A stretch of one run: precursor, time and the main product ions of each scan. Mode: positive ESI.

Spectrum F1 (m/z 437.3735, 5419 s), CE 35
m/z I(rel)
420.374 100
403.457 75
421.344 46
385.308 18
419.351 16
386.375 11
368.395 4

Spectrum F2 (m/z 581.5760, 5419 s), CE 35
m/z I(rel)
521.453 100
563.555 96
393.372 39
337.188 36
564.504 30
423.289 28
351.213 27
493.342 26
463.474 26
431.114 25
391.026 23
451.127 22
562.881 22
545.252 21
305.273 21
407.132 21
231.078 20
289.306 19
519.382 17
192.988 16
355.713 16
537.342 16
349.369 16
367.169 16
507.176 15
523.246 15
437.335 15
522.522 15
491.504 14
461.320 14
317.205 14
319.146 14
195.133 13
329.091 13
266.931 13
421.237 12

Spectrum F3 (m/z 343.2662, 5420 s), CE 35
m/z I(rel)
325.169 100
307.221 4
255.236 3
123.148 3
301.177 3
110.855 2
137.180 2

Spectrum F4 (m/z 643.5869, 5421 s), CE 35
m/z I(rel)
626.353 100
609.125 72
391.244 68
627.273 65
556.997 58
503.328 51
506.318 48
549.554 47
568.606 47
581.276 46
550.588 45
583.810 41
565.684 39
582.657 37
293.094 36
569.410 35
612.387 35
370.150 34
483.391 34
348.027 32
484.304 32
453.383 31
499.826 29
325.237 28
415.177 27
422.485 27
577.128 27
497.148 26
339.404 26
401.342 25
486.367 25
501.519 25
599.488 24
369.109 23
421.354 23
570.431 22

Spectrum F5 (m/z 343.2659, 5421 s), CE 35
m/z I(rel)
325.255 100
324.259 6
307.280 5
255.227 4
123.027 4
109.048 2
189.034 2
247.232 2

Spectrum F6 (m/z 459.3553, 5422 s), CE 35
m/z I(rel)
442.155 100
364.942 45
424.040 39
388.651 33
443.158 33
290.200 31
351.802 31
227.129 30
342.252 24
361.221 24
307.202 22
373.342 22
321.894 19
270.854 18
425.216 17
210.104 16
411.222 16
314.069 15
178.999 15
415.946 15
360.367 14
275.310 14
385.257 12
255.286 12
445.541 11
176.996 11
407.032 10
264.022 10
413.738 9
225.145 9
347.321 9
401.441 9
167.087 9
197.952 9
137.093 8
352.943 8

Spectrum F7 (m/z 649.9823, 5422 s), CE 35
m/z I(rel)
631.275 100
589.669 56
632.120 52
561.291 47
587.377 37
591.468 35
588.719 27
603.407 25
421.282 24
519.422 22
443.331 20
369.318 20
493.318 19
615.159 19
387.268 18
590.545 18
593.393 17
405.150 15
633.462 15
489.395 15
491.411 14
502.972 13
385.104 13
330.912 13
377.274 13
576.347 11
614.092 11
323.393 10
240.214 10
533.521 10
362.970 9
464.898 9
463.375 8
269.022 8
563.451 8
287.218 8

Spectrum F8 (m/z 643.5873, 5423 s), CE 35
m/z I(rel)
627.338 100
626.337 73
556.118 60
547.046 57
483.478 38
484.528 35
520.264 30
500.666 29
540.632 29
587.726 25
451.379 24
327.270 24
197.092 24
476.290 24
384.352 22
317.333 22
608.487 22
421.395 21
387.463 21
459.316 21
573.210 20
373.187 20
491.549 19
524.285 19
255.209 19
513.739 18
447.385 18
557.502 18
322.121 18
596.416 18
269.019 17
277.136 17
293.170 17
523.240 17
335.064 17
504.401 16

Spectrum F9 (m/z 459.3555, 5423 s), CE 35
m/z I(rel)
443.322 100
442.366 93
411.044 72
428.839 61
400.310 52
401.466 38
414.934 36
372.720 36
386.331 34
370.135 28
444.658 28
407.264 27
237.138 27
269.228 26
196.933 25
312.167 25
272.214 23
140.951 18
399.175 17
451.486 17
375.128 16
290.286 16
418.813 16
323.202 14
303.820 14
293.021 12
344.279 12
253.271 11
383.206 11
227.058 11
433.384 10
292.123 10
249.085 10
424.306 9
267.268 9
381.162 9

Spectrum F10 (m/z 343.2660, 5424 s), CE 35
m/z I(rel)
325.232 100
255.200 5
307.224 4
301.262 4

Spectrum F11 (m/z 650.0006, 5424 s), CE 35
m/z I(rel)
631.431 100
589.490 46
632.546 43
549.489 37
591.136 33
590.261 30
603.325 24
461.494 23
575.214 22
433.232 19
295.196 19
615.307 18
561.508 17
576.152 16
337.351 16
533.263 16
349.365 16
475.239 15
593.272 15
459.019 15
592.421 14
587.315 14
571.297 13
531.378 12
350.405 12
604.288 12
235.981 12
351.066 12
547.618 11
427.436 11
504.401 11
517.670 11
319.155 11
361.799 11
405.363 11
503.588 10

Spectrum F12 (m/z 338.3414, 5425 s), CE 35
m/z I(rel)
321.397 100
320.211 22
149.184 7
226.090 7
302.775 7
254.252 7
198.204 6
268.260 6
240.232 6
177.194 5
163.148 5
191.126 5
135.060 5
212.233 5
123.026 5
219.175 3
233.090 3
109.008 3
180.998 3
208.958 3
137.004 3
310.238 3
207.159 3
184.171 3
110.991 2
195.121 2
139.082 2
170.166 2

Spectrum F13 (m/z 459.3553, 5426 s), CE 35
m/z I(rel)
442.543 100
443.324 37
425.106 36
417.335 35
386.349 30
424.417 29
369.217 21
399.205 19
366.675 19
284.048 17
360.283 16
404.728 16
201.010 15
336.295 15
291.091 14
403.189 14
295.085 13
393.137 12
337.118 11
325.376 11
409.417 11
416.367 10
177.152 10
363.182 9
384.218 9
226.081 9
361.193 8
395.392 8
141.046 8
198.889 6
136.938 6
352.973 6
404.078 6
361.815 5
207.020 5
375.324 5

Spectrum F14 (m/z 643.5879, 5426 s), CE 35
m/z I(rel)
626.208 100
627.052 59
517.262 47
627.680 46
581.296 42
386.393 37
584.285 37
247.206 32
393.346 30
545.618 29
357.112 24
587.132 22
516.362 22
366.303 22
465.299 21
558.257 20
219.148 19
349.243 18
481.356 17
424.213 17
591.399 17
557.406 16
608.231 16
447.297 16
562.714 16
413.712 15
456.400 15
589.539 15
613.377 14
509.258 14
363.204 14
265.161 13
293.261 13
372.921 12
583.304 12
542.271 11

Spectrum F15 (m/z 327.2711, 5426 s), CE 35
m/z I(rel)
311.167 100
252.892 27
255.142 21
251.001 15
183.130 10
197.113 9
136.962 7
131.048 7
174.950 7
215.237 6
283.083 6
181.121 6
293.228 4
249.270 4
297.298 3
122.991 3
125.074 3
269.000 3
267.156 3
199.143 3
151.157 2
312.138 2
237.025 2
301.168 2
223.112 2

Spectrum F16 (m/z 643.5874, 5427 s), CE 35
m/z I(rel)
625.577 100
325.176 81
455.315 80
423.160 69
379.400 60
267.274 59
307.180 52
238.102 51
495.468 49
626.439 46
513.278 45
309.261 43
599.609 41
357.093 40
457.159 38
529.060 37
253.149 35
377.175 34
527.120 34
403.490 32
447.401 31
584.401 30
235.212 29
511.656 27
239.124 27
613.819 27
391.475 26
428.781 26
223.125 23
293.971 22
313.130 21
610.099 21
425.137 21
580.472 20
555.373 20
255.073 19

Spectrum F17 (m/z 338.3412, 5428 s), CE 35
m/z I(rel)
320.800 100
254.166 16
149.078 15
135.045 11
240.195 11
226.202 10
282.308 9
302.696 9
191.039 9
268.311 9
212.111 8
177.118 8
123.083 7
219.242 7
205.213 6
184.121 6
142.040 6
162.998 6
137.089 5
127.973 5
120.954 5
108.995 4
223.246 4
153.111 4
156.185 4
265.318 4
181.210 4
111.007 4
198.151 4
193.193 3
138.914 3
233.092 3
106.950 3
124.968 3
251.161 3
281.203 3

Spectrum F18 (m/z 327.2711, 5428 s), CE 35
m/z I(rel)
311.198 100
252.879 30
255.121 18
250.979 16
297.303 9
181.019 6
136.954 6
183.031 6
308.809 5
156.884 5
196.930 4
293.336 4
210.933 4
143.087 4
143.893 4
176.894 4
209.187 3
131.022 3
312.077 3
249.257 3
97.084 3
214.982 3
123.065 2
269.163 2
280.791 2
238.915 2

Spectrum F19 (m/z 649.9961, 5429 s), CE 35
m/z I(rel)
631.496 100
632.500 58
589.557 53
519.390 32
549.911 32
593.596 25
323.028 23
591.447 21
588.647 20
531.546 20
465.314 20
479.246 18
505.321 18
614.951 17
443.364 16
474.149 15
477.378 15
614.227 15
247.272 15
407.259 14
590.502 13
603.510 13
533.717 13
547.421 13
471.550 13
445.763 13
520.131 13
577.555 12
455.216 12
377.025 11
265.037 11
434.850 11
605.462 11
449.408 11
195.176 10
475.281 10

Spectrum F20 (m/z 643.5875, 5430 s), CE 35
m/z I(rel)
625.351 100
569.356 83
370.857 59
607.843 53
585.472 51
251.106 46
367.186 45
455.053 37
583.342 36
543.919 35
439.052 33
355.110 32
524.120 32
576.645 30
513.039 30
399.038 29
431.398 25
511.403 23
426.232 23
541.098 23
509.258 22
305.331 22
237.089 22
599.227 21
562.086 21
282.030 20
590.800 20
286.141 19
565.308 19
586.740 18
379.287 18
626.343 18
374.310 17
437.335 16
303.071 16
469.305 16

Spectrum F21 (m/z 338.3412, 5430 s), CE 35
m/z I(rel)
321.242 100
303.353 79
320.229 22
254.278 7
226.119 6
268.328 6
282.256 6
191.229 6
177.227 5
240.287 5
122.989 5
149.127 4
205.155 4
310.164 4
184.112 4
134.951 4
156.143 4
207.100 4
109.056 3
142.181 3
170.128 3
251.240 3
233.273 3
165.047 3
296.347 2
114.115 2
198.219 2
150.990 2
121.097 2
193.074 2
221.245 2
139.160 2
128.085 2
219.063 2

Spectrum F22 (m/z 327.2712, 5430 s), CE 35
m/z I(rel)
311.126 100
253.016 19
255.194 12
183.028 9
251.256 8
283.172 8
174.925 5
209.214 5
176.911 5
130.954 4
311.971 3
181.158 3
293.349 3
269.081 3
215.171 3
124.996 3
137.055 3
301.234 3
144.874 2
229.106 2
261.215 2

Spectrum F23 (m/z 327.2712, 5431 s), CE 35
m/z I(rel)
310.168 100
282.335 7
250.215 7
228.031 5
311.102 4
292.172 4
214.159 4
129.020 3
297.239 3
185.835 2
216.043 2
249.295 2

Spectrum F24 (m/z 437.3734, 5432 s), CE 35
m/z I(rel)
419.412 100
402.368 83
420.429 58
384.402 20
385.375 10
367.349 6
403.330 3

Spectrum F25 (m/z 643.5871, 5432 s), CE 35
m/z I(rel)
625.385 100
569.278 75
585.750 32
455.246 32
456.826 30
367.282 29
307.152 29
263.296 28
626.500 27
469.375 27
453.356 27
311.176 25
599.721 22
381.146 21
473.275 21
461.732 20
483.128 20
583.697 19
399.164 19
221.214 18
271.160 18
556.404 17
371.078 16
553.532 16
368.373 16
537.525 16
317.304 16
555.289 16
582.411 15
363.176 15
393.928 14
295.079 14
439.200 14
589.740 13
608.129 13
191.079 12

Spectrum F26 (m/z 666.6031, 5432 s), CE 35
m/z I(rel)
649.531 100
579.498 84
405.415 39
609.247 38
563.373 33
537.333 32
507.238 31
443.207 29
435.194 27
650.330 26
417.369 26
549.243 24
311.234 24
607.913 23
381.238 23
581.185 22
495.162 22
621.567 22
419.337 22
567.234 21
389.287 21
407.393 20
631.469 20
519.211 20
635.303 19
593.141 19
365.329 18
505.444 18
547.253 17
385.374 16
509.496 16
535.506 16
480.808 16
633.313 16
449.309 15
293.132 14

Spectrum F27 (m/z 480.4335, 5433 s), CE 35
m/z I(rel)
462.255 100
463.347 85
420.474 76
423.425 75
422.503 46
434.458 31
406.407 28
270.223 26
308.273 23
352.306 21
367.325 20
278.723 20
450.477 19
445.034 18
418.313 18
438.319 17
285.044 17
364.265 16
449.068 15
453.505 15
421.321 15
222.106 13
299.201 13
194.989 13
337.318 12
435.987 12
265.097 11
379.437 11
372.319 11
237.791 10
350.118 10
294.247 10
354.186 10
309.367 9
292.358 9
362.307 9

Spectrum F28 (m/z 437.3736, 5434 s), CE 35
m/z I(rel)
419.381 100
402.338 83
420.380 58
384.353 22
385.405 11
367.273 7
403.398 3
308.294 2

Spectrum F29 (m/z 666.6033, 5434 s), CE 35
m/z I(rel)
648.546 100
606.510 63
590.549 42
452.227 40
620.580 34
476.496 29
503.701 25
603.409 23
622.118 22
649.539 20
608.122 19
548.411 19
403.234 18
553.488 18
609.622 18
414.468 17
384.148 16
327.216 15
579.456 15
632.245 14
438.405 14
552.242 14
412.290 13
623.730 13
536.241 12
578.429 12
421.335 12
434.326 11
564.915 11
634.119 11
570.155 11
368.225 11
235.223 10
340.388 10
377.313 10
617.510 10

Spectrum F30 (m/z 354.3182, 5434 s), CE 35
m/z I(rel)
313.209 100
336.285 77
331.067 27
295.231 5

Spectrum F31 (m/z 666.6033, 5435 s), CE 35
m/z I(rel)
649.380 100
579.559 41
609.064 31
607.322 29
521.419 24
479.153 23
451.212 21
405.327 20
567.622 20
635.160 18
327.404 18
621.315 17
609.802 17
519.426 17
435.042 17
469.415 16
381.235 16
393.464 16
605.526 15
604.721 15
481.086 14
603.731 14
321.341 14
575.308 14
433.338 14
319.266 13
457.523 13
415.036 12
523.033 12
323.016 12
333.361 12
349.325 12
549.253 12
463.177 11
589.158 11
371.114 11

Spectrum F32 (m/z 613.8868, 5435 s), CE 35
m/z I(rel)
595.480 100
553.308 45
525.380 35
425.262 30
596.341 28
569.569 25
604.688 23
367.362 22
465.326 20
567.328 19
369.332 19
578.331 18
295.074 18
469.205 18
237.145 17
293.195 17
280.806 17
265.196 16
308.911 16
447.309 15
443.166 15
511.221 14
483.254 14
451.231 14
539.447 13
597.519 13
507.044 13
289.158 13
311.305 13
441.236 12
383.350 12
324.078 12
555.324 12
411.171 11
481.377 11
241.299 11

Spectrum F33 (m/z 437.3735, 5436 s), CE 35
m/z I(rel)
419.431 100
402.387 86
420.435 52
384.369 21
385.373 11
367.402 6
403.423 4
276.264 2
377.312 2
349.315 2

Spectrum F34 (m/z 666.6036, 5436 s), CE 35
m/z I(rel)
648.510 100
311.267 40
419.184 35
578.269 24
587.161 20
630.360 19
620.236 16
631.280 15
480.549 15
554.075 14
434.314 12
536.389 12
438.311 11
550.041 11
363.330 11
295.175 11
621.567 10
522.576 10
460.166 10
608.463 9
606.304 9
592.165 9
649.347 8
479.416 8
585.695 7
534.586 7
617.166 7
384.363 7
539.617 7
397.474 7
523.193 7
496.662 6
495.306 6
580.599 6
613.875 6
634.340 6

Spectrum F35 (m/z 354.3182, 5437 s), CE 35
m/z I(rel)
313.171 100
336.258 87
331.108 39
295.196 6
337.240 4
128.960 2
294.332 2

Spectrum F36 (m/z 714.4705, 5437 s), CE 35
m/z I(rel)
696.377 100
698.682 30
697.044 29
678.407 25
679.590 21
611.473 19
406.268 14
437.200 14
492.087 14
579.374 13
570.640 12
686.363 11
531.419 11
421.317 11
598.043 10
642.487 10
640.356 10
459.836 10
338.375 9
373.314 8
619.092 8
582.621 8
394.253 8
518.011 8
402.986 7
262.221 7
408.288 7
510.383 7
543.909 6
600.396 6
588.467 6
575.199 6
256.104 6
502.469 6
456.276 6
608.453 6

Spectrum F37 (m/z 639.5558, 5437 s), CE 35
m/z I(rel)
621.441 100
579.393 38
389.240 32
406.930 25
611.559 21
423.265 15
367.317 14
311.375 13
479.304 12
509.208 12
371.063 12
387.158 11
351.398 11
551.171 10
622.302 9
565.337 9
323.179 9
581.302 9
283.219 8
365.330 8
593.539 8
353.253 8
421.675 7
337.097 7
312.945 6
395.290 6
507.379 6
295.169 6
521.365 6
525.266 6
191.124 5
453.214 5
403.027 5
379.270 5
390.843 5
279.337 5

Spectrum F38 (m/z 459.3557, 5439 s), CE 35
m/z I(rel)
441.286 100
385.173 63
271.105 58
269.149 39
255.210 38
442.325 32
403.354 30
413.135 28
239.093 28
415.856 26
371.193 26
180.966 24
197.156 24
313.388 23
263.310 23
290.153 23
237.115 19
329.211 19
373.401 18
331.320 16
208.940 16
399.443 16
253.007 15
256.846 15
297.153 14
361.429 13
326.076 13
332.772 12
311.161 12
293.050 12
212.933 12
418.077 12
431.116 11
267.281 10
152.855 10
307.222 10

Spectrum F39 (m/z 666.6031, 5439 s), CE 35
m/z I(rel)
648.408 100
649.325 56
606.017 22
592.233 21
435.351 17
657.888 15
607.148 13
423.751 12
311.103 12
608.492 12
552.454 11
335.802 11
535.879 11
620.146 11
501.740 11
444.249 10
458.156 10
464.306 10
637.540 10
562.421 9
486.449 9
489.541 9
534.200 9
609.188 8
250.215 8
574.887 8
579.204 8
496.477 8
561.349 8
433.333 8
635.212 8
517.522 8
613.597 8
329.216 8
633.426 8
483.735 7

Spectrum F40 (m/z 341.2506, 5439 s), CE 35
m/z I(rel)
323.215 100
208.991 5
305.344 5
142.997 4
183.087 4
173.026 4
313.376 3
247.276 3
197.073 3
169.150 3
299.307 3
187.099 2
149.189 2
295.347 2
135.067 2
205.089 2
181.074 2

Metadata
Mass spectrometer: LTQ-FT (Thermo Fisher Scientific)
Run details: a blank or control run
Project: LC-MS analysis of parsley
Repository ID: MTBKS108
